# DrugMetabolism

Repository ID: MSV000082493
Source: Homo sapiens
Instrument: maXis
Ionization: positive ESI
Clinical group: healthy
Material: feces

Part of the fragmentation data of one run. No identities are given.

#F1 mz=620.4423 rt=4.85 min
620.443   100% / 558.015   2% / 540.006   7% / 477.988   3% / 475.990   2% / 455.982   2% / 393.972   2% / 331.949   2% / 289.943   2% / 248.913   2%

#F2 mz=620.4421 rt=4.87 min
620.443   100% / 558.016   2% / 540.009   10% / 477.987   2% / 393.969   3% / 331.952   2% / 321.234   3%

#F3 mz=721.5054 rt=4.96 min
721.509   100% / 692.380   2% / 389.694   2% / 314.271   2% / 209.116   2% / 203.096   2% / 201.082   2% / 180.100   2% / 178.114   2% / 133.083   3%

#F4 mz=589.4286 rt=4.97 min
589.428   100% / 587.863   2% / 587.554   2% / 587.336   2% / 470.994   2% / 343.684   2% / 276.153   2% / 185.128   2% / 159.097   2% / 87.035   3%

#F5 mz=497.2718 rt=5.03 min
497.274   100% / 495.346   3% / 480.402   3% / 479.387   6% / 455.236   3% / 435.247   3% / 423.189   3% / 374.775   4% / 223.164   3% / 180.096   3%

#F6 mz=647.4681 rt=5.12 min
647.472   32% / 645.440   6% / 644.447   3% / 644.013   9% / 615.399   3% / 506.412   3% / 439.353   5% / 430.390   5% / 338.113   7% / 337.105   100%

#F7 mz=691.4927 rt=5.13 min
691.491   100% / 689.477   8% / 688.432   7% / 658.417   8% / 636.057   10% / 510.412   11% / 451.260   6% / 395.373   10% / 263.116   12% / 183.959   7%

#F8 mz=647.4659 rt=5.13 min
647.471   100% / 645.383   10% / 508.922   5% / 497.314   6% / 438.345   7% / 338.101   22% / 337.105   99% / 335.287   7% / 240.122   6% / 118.090   6%

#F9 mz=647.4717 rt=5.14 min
647.471   76% / 645.455   12% / 644.703   7% / 644.529   6% / 644.467   6% / 644.021   7% / 579.880   5% / 338.104   20% / 337.104   100% / 259.091   5%

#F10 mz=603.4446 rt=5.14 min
603.446   100% / 601.391   7% / 601.346   14% / 586.466   6% / 578.323   5% / 362.131   7% / 305.165   5% / 291.204   6% / 233.189   6% / 135.073   5%

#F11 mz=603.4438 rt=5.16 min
603.443   100% / 601.434   7% / 601.285   4% / 599.855   4% / 449.304   4% / 384.697   6% / 352.185   4% / 341.252   6% / 336.222   4% / 275.027   4%

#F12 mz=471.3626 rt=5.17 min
471.361   100% / 455.326   7% / 453.347   10% / 433.298   6% / 407.351   5% / 398.040   5% / 389.324   5% / 245.083   5% / 207.172   6% / 189.108   7%

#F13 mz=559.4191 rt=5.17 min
559.420   100% / 557.409   11% / 557.345   14% / 556.465   5% / 444.998   5% / 374.100   5% / 249.107   4% / 139.109   5% / 137.130   6% / 121.097   5%

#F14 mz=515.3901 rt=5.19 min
515.390   100% / 460.275   3% / 397.309   4% / 356.964   3% / 220.916   3% / 201.052   3% / 197.047   3% / 173.079   3% / 147.055   3% / 138.904   3%

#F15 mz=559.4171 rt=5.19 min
559.417   100% / 557.414   5% / 557.310   9% / 556.389   5% / 525.231   8% / 517.324   7% / 473.246   6% / 337.104   7% / 231.094   6% / 199.112   5%

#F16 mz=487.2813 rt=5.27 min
487.282   100% / 485.358   19% / 449.307   11% / 439.291   12% / 429.347   8% / 340.285   10% / 339.282   10% / 310.662   9% / 177.989   10% / 173.074   7%

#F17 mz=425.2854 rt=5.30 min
425.284   100% / 421.217   8% / 409.332   7% / 406.214   7% / 381.349   6% / 180.986   25% / 177.132   6% / 152.995   6% / 134.072   6% / 115.050   6%

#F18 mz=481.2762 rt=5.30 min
481.275   100% / 479.401   11% / 479.318   10% / 461.366   8% / 454.337   9% / 443.341   13% / 343.308   13% / 283.236   11% / 191.160   9% / 170.978   7%

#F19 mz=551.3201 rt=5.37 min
551.318   100% / 549.384   9% / 549.335   8% / 549.299   9% / 535.353   6% / 495.258   8% / 477.219   8% / 445.331   5% / 282.826   5% / 164.079   6%

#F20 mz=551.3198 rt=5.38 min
551.316   100% / 549.384   4% / 549.304   10% / 548.655   3% / 489.817   4% / 450.261   3% / 425.514   3% / 401.218   4% / 159.070   3% / 90.050   3%

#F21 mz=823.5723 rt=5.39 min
823.574   100% / 821.574   7% / 821.479   7% / 697.422   6% / 604.422   6% / 580.254   5% / 471.991   5% / 357.687   7% / 273.188   5% / 166.088   7%

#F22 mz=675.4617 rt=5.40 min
675.466   100% / 673.467   5% / 631.243   5% / 560.948   5% / 541.204   5% / 366.133   21% / 365.137   51% / 337.108   23% / 310.255   6% / 162.098   9%

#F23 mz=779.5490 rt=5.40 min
779.548   100% / 776.545   6% / 775.534   8% / 759.579   7% / 754.816   5% / 661.992   6% / 479.311   6% / 468.947   6% / 339.289   8% / 121.098   7%

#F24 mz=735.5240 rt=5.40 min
735.530   100% / 651.441   9% / 639.494   7% / 549.823   7% / 494.600   9% / 448.297   9% / 421.304   9% / 365.148   8% / 307.191   8% / 204.083   9%

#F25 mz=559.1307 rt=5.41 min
559.133   100% / 557.370   2% / 373.104   9% / 372.101   3% / 371.107   5% / 356.073   2% / 301.059   3% / 268.997   2% / 223.062   5% / 201.112   2%

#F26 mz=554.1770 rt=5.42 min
551.632   25% / 373.102   27% / 372.102   20% / 371.101   100% / 356.072   22% / 355.068   76% / 299.066   32% / 297.081   17% / 225.047   17% / 223.062   47%

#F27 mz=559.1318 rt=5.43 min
559.132   100% / 373.100   4% / 371.097   3% / 357.071   3% / 355.069   3% / 268.000   3% / 267.148   3% / 223.063   4% / 207.139   3% / 84.055   3%

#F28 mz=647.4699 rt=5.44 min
647.474   100% / 645.601   4% / 645.412   2% / 644.419   3% / 583.411   2% / 338.107   11% / 337.105   60% / 205.084   2% / 175.130   4% / 171.990   2%

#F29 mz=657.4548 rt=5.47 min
657.457   100% / 613.593   5% / 599.141   4% / 571.433   5% / 505.258   4% / 467.793   5% / 412.332   4% / 409.260   4% / 407.308   4% / 186.132   4%

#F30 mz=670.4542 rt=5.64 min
670.460   100% / 668.781   12% / 668.524   7% / 668.475   8% / 667.786   30% / 667.458   25% / 354.766   8% / 337.101   12% / 251.174   8% / 162.907   9%
